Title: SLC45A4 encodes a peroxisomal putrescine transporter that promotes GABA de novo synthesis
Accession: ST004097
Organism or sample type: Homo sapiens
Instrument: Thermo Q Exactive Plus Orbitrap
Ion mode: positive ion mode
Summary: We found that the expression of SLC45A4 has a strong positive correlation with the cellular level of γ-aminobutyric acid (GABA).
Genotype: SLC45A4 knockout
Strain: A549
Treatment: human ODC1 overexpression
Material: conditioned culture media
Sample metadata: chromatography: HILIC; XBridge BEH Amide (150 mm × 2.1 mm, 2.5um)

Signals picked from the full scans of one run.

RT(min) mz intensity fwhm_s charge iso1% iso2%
17.45 228.159 4.0e4 3 - - -
17.46 451.288 4.6e4 16 - - -
17.46 280.954 4.5e4 19 - - -
17.49 218.139 4.1e4 23 - - -
17.50 169.127 9.9e4 559 - - -
17.51 399.249 4.1e4 10 - - -
17.51 117.066 4.0e4 19 - - -
17.53 180.159 4.1e4 7 - - -
17.53 432.281 2.0e5 357 - - -
17.53 562.343 6.0e4 78 - - -
17.53 184.889 4.8e4 29 - - -
17.54 564.359 5.2e4 169 - - -
17.54 173.129 4.0e4 27 - - -
17.54 503.330 4.8e4 15 - - -
17.54 199.046 4.0e4 26 - - -
17.55 724.469 4.7e4 45 - - -
17.56 244.166 6.7e4 83 - - -
17.56 211.095 5.0e4 9 - - -
17.56 446.260 4.3e4 11 - - -
17.60 420.279 4.2e4 6 - - -
17.61 134.118 4.7e4 59 - - -
17.62 100.087 4.3e4 28 - - -
17.63 200.023 5.6e4 88 - - -
17.63 227.139 1.4e5 254 - - -
17.63 144.928 7.4e4 74 - - -
17.64 211.096 5.9e4 12 - - -
17.64 180.138 4.0e4 2 - - -
17.64 222.170 3.9e4 14 - - -
17.66 225.110 4.3e4 18 - - -
17.66 245.150 2.8e5 69 - - -
17.66 476.307 1.2e5 306 - - -
17.66 99.081 4.7e4 45 - - -
17.66 222.005 4.0e4 17 - - -
17.67 119.082 5.8e4 84 - - -
17.67 141.102 4.3e4 66 - - -
17.69 232.023 4.2e4 3 - - -
17.69 259.115 4.8e4 71 - - -
17.69 261.131 4.6e4 13 - - -
17.69 151.087 4.2e4 4 - - -
17.69 268.175 4.2e4 9 - - -
17.71 191.103 4.5e4 20 - - -
17.72 327.201 4.4e4 36 - - -
17.74 184.889 4.1e4 10 - - -
17.77 116.090 9.1e4 73 - - -
17.78 301.141 4.1e4 3 - - -
17.78 197.128 5.0e4 60 - - -
17.79 211.096 6.5e4 5 - - -
17.79 108.081 4.3e4 2 - - -
17.81 406.280 1.1e5 89 - - -
17.81 272.258 4.8e4 39 - - -
17.81 250.179 4.3e4 8 - - -
17.81 109.076 4.1e4 4 - - -
17.82 175.097 2.8e5 361 - - -
17.82 311.206 1.3e5 430 - - -
17.82 223.154 1.3e5 221 - - -
17.82 262.165 4.6e4 15 - - -
17.82 399.178 4.5e4 91 - - -
17.82 123.117 4.4e4 17 - - -
17.82 209.154 4.3e4 6 - - -
17.82 120.102 4.2e4 3 - - -
17.82 127.087 1.2e5 299 - - -
17.82 212.164 9.4e4 297 - - -
17.82 264.253 7.0e4 43 - - -
17.82 256.154 6.7e4 158 - - -
17.82 326.217 6.5e4 252 - - -
17.82 278.211 5.4e4 133 - - -
17.82 128.107 4.5e4 211 - - -
17.82 239.164 4.5e4 11 - - -
17.82 214.180 4.3e4 35 - - -
17.83 226.180 1.7e5 318 - - -
17.83 304.285 1.1e5 28 - - -
17.83 267.180 1.1e5 320 - - -
17.83 95.086 5.1e4 165 - - -
17.83 233.100 4.9e4 87 - - -
17.83 276.196 4.8e4 23 - - -
17.83 228.196 2.7e5 27 - - -
17.83 182.118 1.4e5 518 - - -
17.83 214.144 7.3e4 205 - - -
17.83 302.269 5.4e4 74 - - -
17.83 284.185 4.2e4 15 - - -
17.83 154.086 4.1e4 24 - - -
17.84 392.264 8.8e4 41 - - -
17.85 184.133 6.3e4 398 - - -
17.85 228.150 6.2e4 138 - - -
17.85 186.149 4.3e4 49 - - -
17.85 301.205 1.1e5 297 - - -
17.85 237.144 8.6e4 642 - - -
17.85 172.133 8.6e4 188 - - -
17.85 247.227 6.7e4 62 - - -
17.85 240.196 4.9e4 19 - - -
17.85 130.123 4.5e4 3 - - -
17.85 289.293 4.5e4 14 - - -
17.85 179.128 4.2e4 21 - - -
17.85 106.050 4.1e4 6 - - -
17.86 163.133 1.8e5 175 - - -
17.86 222.149 4.8e4 188 - - -
17.86 255.207 4.3e4 13 - - -
17.86 284.295 4.2e4 9 - - -
17.86 198.185 7.1e4 33 - - -
17.86 211.097 6.5e4 15 - - -
17.86 208.935 6.3e4 145 - - -
17.86 212.128 4.8e4 10 - - -
17.86 141.066 4.5e4 209 - - -
17.86 141.091 4.3e4 47 - - -
17.86 153.103 4.0e4 7 - - -
17.86 213.149 4.0e4 5 - - -
17.87 219.134 1.8e5 556 - - -
17.87 230.248 1.1e5 22 - - -
17.87 123.081 9.3e4 155 - - -
17.87 354.264 4.4e4 12 - - -
17.87 210.185 4.2e4 14 - - -
17.87 306.264 4.0e4 13 - - -
17.88 244.227 5.9e4 47 - - -
17.88 414.270 5.6e4 25 - - -
17.88 186.953 4.2e4 65 - - -
17.88 562.343 4.0e4 8 - - -
17.88 198.149 9.6e4 161 - - -
17.88 227.212 5.7e4 36 - - -
17.88 181.122 4.4e4 8 - - -
17.88 335.181 4.0e4 11 - - -
17.89 288.290 2.7e5 20 - - -
17.89 240.131 8.0e4 58 - - -
17.89 240.180 6.3e4 200 - - -
17.89 394.301 5.6e4 9 - - -
17.89 194.139 4.6e4 22 - - -
17.89 139.075 4.6e4 17 - - -
17.89 180.138 4.6e4 210 - - -
17.91 222.062 4.3e4 30 - - -
17.91 126.092 4.1e4 5 - - -
17.91 393.298 2.2e5 9 - - -
17.91 413.266 8.8e4 8 - - -
17.91 416.374 6.1e4 13 - - -
17.91 449.338 5.0e4 3 - - -
17.91 402.358 4.4e4 6 - - -
17.91 108.081 4.3e4 33 - - -
17.94 196.133 4.8e4 40 - - -
17.94 131.082 4.3e4 5 - - -
17.95 212.128 4.1e4 5 - - -
17.96 180.102 8.8e4 259 - - -
17.97 261.110 2.0e5 64 - - -
17.97 233.079 8.2e4 39 - - -
17.97 477.369 6.5e4 8 - - -
17.97 384.326 5.6e4 9 - - -
17.97 268.176 4.5e4 28 - - -
17.97 302.196 4.2e4 241 - - -
17.97 194.139 4.2e4 5 - - -
17.97 180.159 4.0e4 34 - - -
17.98 274.274 7.4e4 23 - - -
17.99 240.884 4.5e4 27 - - -
18.00 441.298 1.7e5 8 1 27 -
18.00 195.149 4.3e4 13 - - -
18.00 143.082 4.0e4 16 - - -
18.00 488.395 2.0e5 8 1 34 -
18.00 493.350 4.0e4 6 - - -
18.01 203.934 4.1e4 6 - - -
18.01 142.123 4.1e4 33 - - -
18.02 154.123 7.3e4 152 - - -
18.03 150.091 5.8e4 88 - - -
18.03 365.136 1.5e5 98 - - -
18.03 284.331 4.3e4 9 - - -
18.03 267.144 4.1e4 11 - - -
18.03 179.128 4.1e4 27 - - -
18.04 552.197 4.5e4 4 - - -
18.04 162.091 4.4e4 41 - - -
18.05 425.363 4.4e4 7 - - -
18.05 130.123 4.3e4 153 - - -
18.06 107.967 4.4e4 63 - - -
18.06 151.087 5.9e4 37 - - -
18.09 174.149 5.1e4 153 - - -
18.09 222.062 4.3e4 191 - - -
18.09 140.107 4.0e4 8 - - -
18.10 447.347 1.8e5 8 1 31 -
18.10 469.329 5.3e4 7 - - -
18.10 384.208 2.0e5 101 - - -
18.12 156.138 1.6e5 148 - - -
18.12 139.095 4.6e4 41 - - -
18.14 244.264 9.2e4 18 - - -
18.15 219.174 5.5e4 29 - - -
18.15 337.105 1.6e5 108 - - -
18.15 269.979 4.1e4 46 - - -
18.17 163.983 4.6e4 45 - - -
18.20 123.092 4.2e4 35 - - -
18.21 197.968 5.1e4 60 - - -
18.24 214.253 4.6e4 23 - - -
18.30 610.184 6.8e4 10 - - -
18.31 202.180 1.8e5 172 - - -
18.31 299.110 1.0e5 96 - - -
18.31 368.425 7.2e4 24 - - -
18.38 663.453 1.3e5 10 1 53 -
18.38 721.507 1.3e5 12 1 53 -
18.41 390.046 4.0e4 84 - - -
18.46 684.203 1.5e5 11 1 58 42
18.47 158.190 5.6e4 36 - - -
18.51 144.138 4.1e4 79 - - -
18.51 624.236 4.5e4 9 - - -
18.63 759.222 1.2e5 15 - - -
18.63 760.220 1.1e5 14 1 46 -
18.63 628.375 6.8e4 17 - - -
18.66 758.222 1.7e5 14 - - -
18.75 180.982 4.1e4 205 - - -
